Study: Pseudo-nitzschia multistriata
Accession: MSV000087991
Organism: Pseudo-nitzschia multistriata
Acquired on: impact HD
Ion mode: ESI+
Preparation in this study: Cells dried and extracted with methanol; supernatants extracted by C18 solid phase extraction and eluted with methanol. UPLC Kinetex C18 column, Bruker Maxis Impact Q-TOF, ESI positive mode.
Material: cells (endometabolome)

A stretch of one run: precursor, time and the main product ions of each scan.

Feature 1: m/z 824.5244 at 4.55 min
main peaks: 146.9538 184.0502 641.4553
other peaks: 185.0530 463.2135 619.4740 620.4708 642.4584 643.4615 765.4474 766.4553 824.5255

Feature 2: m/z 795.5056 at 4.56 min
main peaks: 795.5042
other peaks: 95.0506 127.0097 133.0714 146.9544 184.0499 235.1876 259.0643 307.2114 309.2267 491.2578 493.2755 494.2757 495.2834 543.2932 544.2940 545.3055 593.4470 615.4357 616.4387 739.4367 740.4391

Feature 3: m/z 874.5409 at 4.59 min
main peaks: 146.9538 691.4706 692.4733 815.4669 874.5438
other peaks: 86.0612 487.2186 513.2378 669.4921 693.4780 694.4852 816.4704 817.4683

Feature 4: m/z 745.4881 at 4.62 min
main peaks: 146.9553 184.0512 194.9812 565.4176 589.5139 689.4155 745.4864
other peaks: 86.0583 95.0479 149.1034 185.0544 307.2193 435.1773 491.2595 493.2680 495.2877 543.4354 549.4770 550.4805 551.3221 566.4226 567.4225 590.5263 592.5230 690.4144 743.4853

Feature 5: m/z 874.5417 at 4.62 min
main peaks: 146.9529 691.4730 692.4728 815.4664 874.5446
other peaks: 513.2308 669.4853 670.4926 693.4767 816.4711 817.4779

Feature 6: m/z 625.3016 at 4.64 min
main peaks: 491.2032 551.2624 552.2665 578.2508 622.0284 625.3011
other peaks: 463.2054 464.2116 475.2081 490.2308 492.2070 518.2277 522.2585 523.2659 540.0038 550.2545 553.2686 579.2537 593.2715 594.2772 623.0317

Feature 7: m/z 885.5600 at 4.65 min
main peaks: 885.5609
other peaks: 309.1212 311.2447 312.2445 347.0846 365.0981 443.2233 521.2473 522.4568 547.4727 631.3304 632.3378 657.3488 658.3424 723.5029 798.4918 882.7621

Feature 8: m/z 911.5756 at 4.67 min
main peaks: 911.5738
other peaks: 146.9544 265.1257 311.2426 312.2503 495.2853 533.2545 549.4791 591.2597 592.2588 657.3485 658.3483 659.3506 749.5156 750.5184 751.5157 825.5173 909.5390

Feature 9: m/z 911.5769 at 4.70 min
main peaks: 911.5762
other peaks: 131.0532 311.2407 387.1873 495.2844 656.3524 657.3504 658.3461 825.5458

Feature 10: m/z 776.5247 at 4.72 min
main peaks: 184.0501
other peaks: 146.9542 591.4386 592.4431 715.4286 774.5034 776.5275

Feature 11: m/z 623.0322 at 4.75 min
main peaks: 477.9811 540.0047 623.0328
other peaks: 245.9149 248.9587 289.9246 310.0001 311.9300 329.9472 331.9446 333.9338 351.9450 352.9378 353.9442 393.9668 413.9665 414.9500 415.9698 455.9810 457.9791 475.9875 476.9959 541.0051 558.0110 559.0111

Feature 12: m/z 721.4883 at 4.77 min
main peaks: 721.4884
other peaks: 72.9877 109.0659 163.1255 183.0410 184.0493 211.1851 212.1844 239.2177 285.2268 299.2453 309.2310 310.2348 379.2318 397.1818 415.2179 439.1995 469.2712 470.2729 472.2948 493.2728 494.2761 495.2637 496.2611 497.2661 549.4865 550.4901 551.3231 552.3325 583.4686 607.3948 608.3905 663.4541 664.4641 685.4478 719.4183

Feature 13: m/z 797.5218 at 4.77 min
main peaks: 797.5224
other peaks: 84.9913 91.0043 121.0710 146.9559 184.0493 237.2015 311.2462 495.2887 496.2907 497.2905 543.2894 544.2962 615.4285 616.4366 739.4385

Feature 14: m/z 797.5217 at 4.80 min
main peaks: 184.0509 797.5217
other peaks: 177.0641 235.1914 311.2463 381.1924 493.2638 495.2812 520.1679 543.2954 615.4349 617.4489 795.4433

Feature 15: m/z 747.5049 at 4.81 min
main peaks: 184.0504 747.5056
other peaks: 194.9811 493.2727 494.2767 495.2853 496.2945 565.4241

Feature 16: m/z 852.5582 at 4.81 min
main peaks: 184.0501
other peaks: 146.9535 185.0540 667.4713 668.4683 791.4659 852.5525

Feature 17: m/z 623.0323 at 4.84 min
main peaks: 475.9911 477.9852 540.0028 558.0162 623.0317
other peaks: 269.9240 287.9318 289.9302 290.9116 291.9273 311.9350 331.9509 333.9349 351.9513 353.9489 354.0104 393.9649 411.9736 413.9813 415.9681 455.9834 457.9814 478.9834 541.0024 559.0214 621.3986

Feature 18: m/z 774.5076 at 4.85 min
main peaks: 146.9539 184.0495 591.4365
other peaks: 111.0849 164.9669 185.0545 195.0786 569.4543 592.4479 715.4282 716.4376 717.4460 774.5110

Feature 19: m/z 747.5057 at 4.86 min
main peaks: 184.0502 747.5045
other peaks: 146.9543 194.9797 493.2723 494.2771 495.2889 496.2931

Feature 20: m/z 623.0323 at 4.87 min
main peaks: 477.9854 540.0028 558.0140 623.0302
other peaks: 125.9595 245.9229 287.9328 289.9302 311.9354 331.9442 351.9486 373.9544 393.9622 413.9669 415.9618 455.9838 457.9828 475.9926 541.0008 621.4189

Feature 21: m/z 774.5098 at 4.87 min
main peaks: 184.0499
other peaks: 146.9540 591.4356 592.4380 715.4349 774.5150

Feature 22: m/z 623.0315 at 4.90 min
main peaks: 331.9467 393.9647 413.9706 455.9833 477.9867 540.0040 558.0171 623.0297
other peaks: 204.9526 209.0585 267.9335 270.9659 287.9375 289.9253 309.9427 311.9305 323.1348 329.9474 330.9915 333.9448 337.1837 349.9548 351.9490 352.9425 373.9618 391.9607 395.9512 411.9678 415.9694 433.9858 456.9893 475.9882 478.9702 495.9919 620.9188 621.4186

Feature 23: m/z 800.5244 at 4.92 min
main peaks: 146.9537 184.0504 617.4554 618.4577 741.4532 800.5249
other peaks: 86.0595 164.9673 311.2450 312.2509 439.2153 595.4700 596.4759 619.4573 742.4543

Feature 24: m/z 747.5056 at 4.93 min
main peaks: 184.0502 747.5059
other peaks: 124.9685 146.9569 194.9824 307.2138 313.2669 491.2563 492.2596 497.3072 565.4233 589.5096

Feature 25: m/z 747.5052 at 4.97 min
main peaks: 184.0502 747.5098
other peaks: 124.9713 146.9570 194.9812 255.1055 425.2155 543.4429 550.4930 565.4274 675.3988 745.4265

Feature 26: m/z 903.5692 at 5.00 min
main peaks: 537.2444 538.2538 565.2437 625.2670 626.2678 903.5700
other peaks: 137.0264 181.0643 267.1058 305.9603 466.2309 503.2410 521.2537 539.2577 540.2517 566.2450 567.2320 581.2737 582.2896 606.2427 607.2472 608.2571 609.2637 624.2651 627.2685 800.5562 885.5521 886.5620 887.5743

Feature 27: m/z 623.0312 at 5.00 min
main peaks: 540.0052 623.0326
other peaks: 204.9496 237.0935 268.9096 277.1271 287.9340 329.9482 331.9413 333.9372 351.9481 373.9455 393.9636 395.9520 411.9767 413.9664 414.9675 415.9645 416.9486 455.9827 456.9864 457.9703 475.9877 477.9814 478.9664 541.0104 558.0165 621.4178

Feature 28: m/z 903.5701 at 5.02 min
main peaks: 537.2463 538.2521 565.2418 625.2662 626.2690 885.5615 903.5692
other peaks: 494.2546 503.2426 504.2460 521.2528 522.2516 539.2560 566.2460 581.2882 606.2431 607.2523 608.2515 624.2701 627.2662 799.5345 800.5732 886.5673 887.5602

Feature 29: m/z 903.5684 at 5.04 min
main peaks: 537.2482 538.2537 565.2419 625.2651 626.2696 903.5703
other peaks: 503.2419 504.2489 521.2505 539.2532 566.2460 581.2711 606.2439 607.2548 608.2561 624.2617 627.2673 799.5514 885.5605 886.5573

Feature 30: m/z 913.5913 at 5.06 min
main peaks: 913.5927
other peaks: 311.2432 314.2642 539.2656 657.3461 659.3627 660.3766 751.5465
